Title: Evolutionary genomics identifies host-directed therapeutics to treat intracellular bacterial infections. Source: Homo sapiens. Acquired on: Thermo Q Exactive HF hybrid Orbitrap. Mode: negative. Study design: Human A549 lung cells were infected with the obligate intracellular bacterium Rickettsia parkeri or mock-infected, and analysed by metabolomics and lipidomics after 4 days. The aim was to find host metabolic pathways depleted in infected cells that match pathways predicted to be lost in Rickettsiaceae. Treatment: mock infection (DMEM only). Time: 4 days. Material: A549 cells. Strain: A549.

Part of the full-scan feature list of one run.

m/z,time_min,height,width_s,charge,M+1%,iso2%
250.145,4.42,1.8e5,7,-,-,-
716.536,4.43,1.6e6,4,-,-,-
867.541,4.43,6.2e5,4,1,51,-
665.536,4.43,2.2e5,2,-,-,-
815.555,4.43,3.7e5,4,1,45,-
654.540,4.43,1.7e5,6,-,-,-
769.504,4.44,1.1e6,4,1,64,-
509.352,4.44,2.4e5,15,-,-,-
459.327,4.44,1.9e5,4,-,-,-
785.537,4.45,1.3e6,3,-,-,-
389.343,4.45,9.8e5,4,1,38,-
584.300,4.45,7.0e5,3,-,-,-
788.538,4.45,3.5e5,10,-,-,-
1518.012,4.45,2.5e5,6,-,-,-
762.515,4.45,2.1e5,7,-,-,-
667.552,4.45,1.7e5,2,-,-,-
590.256,4.46,8.0e5,3,-,-,-
780.481,4.46,7.4e5,3,1,37,-
756.304,4.46,3.2e5,3,-,-,-
941.539,4.46,2.8e5,9,-,-,-
466.302,4.46,2.5e5,5,-,-,-
830.341,4.46,3.2e5,4,-,-,-
831.344,4.46,3.0e5,2,-,-,-
316.104,4.46,2.4e5,17,-,-,-
596.381,4.46,2.3e5,3,-,-,-
242.176,4.46,2.1e5,2,-,-,-
394.263,4.47,3.1e5,16,-,-,-
844.545,4.47,3.0e5,3,-,-,-
676.392,4.47,2.1e5,3,-,-,-
652.525,4.47,1.7e5,3,-,-,-
828.564,4.48,1.2e6,4,1,41,14
893.557,4.48,2.6e5,4,1,63,-
639.521,4.48,1.8e5,5,-,-,-
329.249,4.48,1.8e5,24,-,-,-
735.482,4.48,5.6e5,3,-,-,-
684.463,4.48,4.3e5,4,1,52,-
834.589,4.48,3.4e5,6,1,60,-
862.619,4.49,6.3e5,4,-,-,-
351.327,4.49,4.8e5,4,-,-,-
848.602,4.49,3.7e5,3,1,50,-
820.572,4.49,2.5e5,3,-,-,-
537.489,4.49,2.2e5,3,-,-,-
1435.999,4.50,1.8e5,2,-,-,-
453.395,4.51,2.2e5,4,-,-,-
662.478,4.51,6.3e5,3,-,-,-
1437.072,4.51,5.0e5,2,1,59,-
795.521,4.51,4.7e5,4,-,-,-
836.548,4.51,4.5e5,9,1,67,-
703.553,4.51,2.0e5,8,-,-,-
685.527,4.52,1.2e6,4,1,47,-
409.311,4.52,5.9e5,4,1,40,-
619.435,4.52,5.5e5,7,1,35,-
753.542,4.52,4.9e5,3,-,-,-
827.556,4.52,4.1e5,5,-,-,-
1448.067,4.52,2.5e5,3,-,-,-
758.539,4.52,2.5e5,4,-,-,-
285.271,4.52,1.9e5,3,-,-,-
1460.125,4.53,3.9e5,3,1,74,-
1534.060,4.53,2.8e5,2,-,-,-
818.522,4.53,2.5e5,8,-,-,-
505.397,4.53,2.2e5,11,-,-,-
804.503,4.53,1.9e5,4,-,-,-
842.574,4.53,1.8e5,3,-,-,-
731.488,4.54,4.1e5,10,-,-,-
766.504,4.54,3.1e5,4,1,65,-
1474.083,4.54,2.6e5,3,-,-,-
463.309,4.54,2.1e5,27,-,-,-
665.537,4.54,2.1e5,4,-,-,-
447.380,4.54,2.0e5,2,-,-,-
1522.057,4.54,5.7e5,3,1,92,-
1560.077,4.54,3.0e5,7,1,87,-
446.376,4.55,3.8e5,3,-,-,-
728.290,4.55,3.6e5,3,-,-,-
508.375,4.55,2.6e5,24,-,-,-
295.228,4.55,2.3e5,8,-,-,-
1573.074,4.56,3.4e5,6,-,-,-
855.539,4.56,2.8e5,3,-,-,-
367.358,4.56,2.8e5,14,-,-,-
418.326,4.56,2.4e5,3,-,-,-
491.339,4.56,1.7e5,4,-,-,-
534.303,4.57,1.1e6,3,1,33,-
639.521,4.57,2.3e5,7,-,-,-
459.327,4.57,1.8e5,2,-,-,-
863.562,4.57,4.4e5,7,-,-,-
651.522,4.57,3.8e5,77,-,-,-
873.461,4.57,2.9e5,5,-,-,-
773.921,4.57,2.6e5,5,-,-,-
935.565,4.57,2.1e5,3,-,-,-
1548.075,4.58,1.5e6,4,1,99,42
835.551,4.58,3.3e5,5,-,-,-
377.343,4.58,2.6e5,2,-,-,-
675.519,4.58,2.3e5,5,-,-,-
316.104,4.58,1.7e5,4,-,-,-
507.478,4.59,4.0e5,4,-,-,-
499.380,4.59,2.7e5,4,-,-,-
860.489,4.59,2.2e5,5,-,-,-
773.133,4.59,2.1e5,4,-,-,-
1466.046,4.60,5.5e5,4,1,105,45
831.520,4.60,2.2e5,3,-,-,-
1477.048,4.60,7.2e5,4,1,81,-
674.514,4.60,4.9e5,4,-,-,-
793.525,4.60,3.8e5,4,-,-,-
773.152,4.60,2.4e5,5,-,-,-
439.379,4.60,2.1e5,9,-,-,-
1452.030,4.61,4.0e5,4,1,63,-
1516.084,4.61,3.6e5,4,-,-,-
415.358,4.61,2.8e5,3,-,-,-
1179.737,4.61,2.7e5,4,-,-,-
765.504,4.61,2.3e5,4,-,-,-
662.538,4.61,1.8e5,6,-,-,-
830.519,4.62,5.1e5,4,-,-,-
365.342,4.62,2.5e5,13,-,-,-
228.070,4.63,4.2e5,19,-,-,-
720.513,4.63,2.8e5,4,-,-,-
287.994,4.63,2.1e5,4,-,-,-
897.551,4.63,1.7e6,6,1,52,21
735.567,4.63,1.2e6,3,1,47,-
301.789,4.63,8.8e5,3,-,-,-
739.542,4.63,6.3e5,4,-,-,-
1515.085,4.63,3.7e5,3,-,-,-
561.420,4.63,3.2e5,2,-,-,-
768.520,4.63,3.1e5,2,-,-,-
695.466,4.63,2.6e5,9,-,-,-
413.291,4.63,1.8e5,3,-,-,-
675.391,4.63,1.8e5,4,-,-,-
819.541,4.64,1.1e6,4,1,41,-
721.551,4.64,7.6e5,3,1,42,-
654.252,4.64,3.9e5,3,-,-,-
795.531,4.64,3.5e5,5,-,-,-
701.534,4.64,2.1e5,4,-,-,-
671.467,4.65,1.2e6,10,1,49,11
761.574,4.65,5.8e5,4,-,-,-
417.337,4.65,4.5e5,4,-,-,-
1504.062,4.65,3.8e5,4,-,-,-
941.539,4.66,3.9e5,5,-,-,-
685.528,4.66,3.0e5,4,-,-,-
295.228,4.66,2.1e5,11,-,-,-
437.291,4.67,3.9e5,19,-,-,-
451.310,4.67,2.6e5,7,-,-,-
464.331,4.68,1.7e6,53,-,-,-
1589.063,4.68,1.2e6,5,-,-,-
1492.059,4.68,9.6e5,3,1,54,35
761.535,4.68,5.6e5,6,-,-,-
1479.048,4.68,4.4e5,4,-,-,-
859.077,4.68,3.5e5,2,-,-,-
763.576,4.68,2.3e5,6,-,-,-
612.395,4.68,1.8e5,4,-,-,-
688.493,4.69,9.7e5,9,1,44,-
746.520,4.69,9.6e5,4,-,-,-
1563.049,4.69,7.6e5,6,1,133,-
359.153,4.69,1.8e5,8,-,-,-
703.554,4.69,2.5e5,4,-,-,-
855.294,4.69,2.4e5,7,-,-,-
627.522,4.69,1.7e5,4,-,-,-
625.505,4.70,2.3e5,39,-,-,-
1590.068,4.71,1.1e6,4,1,62,-
566.479,4.71,5.7e5,4,1,36,-
569.454,4.71,3.1e5,4,-,-,-
301.791,4.71,1.5e6,3,-,-,-
854.291,4.71,5.9e5,8,-,-,-
760.493,4.71,5.4e5,4,-,-,-
736.515,4.71,2.2e5,2,-,-,-
730.551,4.72,5.4e5,5,-,-,-
552.464,4.72,4.3e5,3,-,-,-
673.529,4.73,4.7e5,4,1,38,-
1574.100,4.73,3.4e5,3,1,131,-
744.520,4.73,2.8e5,7,-,-,-
484.306,4.74,5.2e5,4,-,-,-
883.536,4.74,2.7e5,4,-,-,-
1477.097,4.74,2.3e5,2,-,-,-
660.462,4.74,9.5e5,5,1,43,-
728.289,4.74,7.0e5,3,-,-,-
287.994,4.74,2.4e5,5,-,-,-
725.291,4.74,2.3e5,2,-,-,-
714.508,4.75,8.8e5,4,1,48,-
742.305,4.75,7.2e5,3,-,-,-
734.499,4.75,6.1e5,4,1,43,-
226.054,4.75,5.0e5,26,-,-,-
870.553,4.75,3.5e5,4,-,-,-
746.498,4.75,3.2e5,3,-,-,-
277.217,4.75,1.8e5,5,-,-,-
1518.074,4.76,8.5e5,3,1,83,56
1504.060,4.76,6.0e5,2,1,81,-
1565.063,4.76,4.9e5,4,1,95,-
419.320,4.76,3.4e5,17,-,-,-
745.280,4.76,3.4e5,2,-,-,-
767.344,4.76,1.8e5,4,-,-,-
787.552,4.77,8.1e5,3,-,-,-
768.357,4.77,6.9e5,5,1,44,-
710.478,4.77,6.9e5,8,-,-,-
740.327,4.77,2.9e5,2,-,-,-
754.339,4.77,2.6e5,2,-,-,-
729.290,4.77,2.5e5,2,-,-,-
329.249,4.77,2.1e5,5,-,-,-
697.482,4.77,2.0e5,4,-,-,-
443.338,4.77,1.7e5,4,-,-,-
782.373,4.77,6.9e5,5,-,-,-
1592.081,4.77,4.5e5,6,-,-,-
280.236,4.77,2.7e5,25,-,-,-
267.233,4.77,2.6e5,8,-,-,-
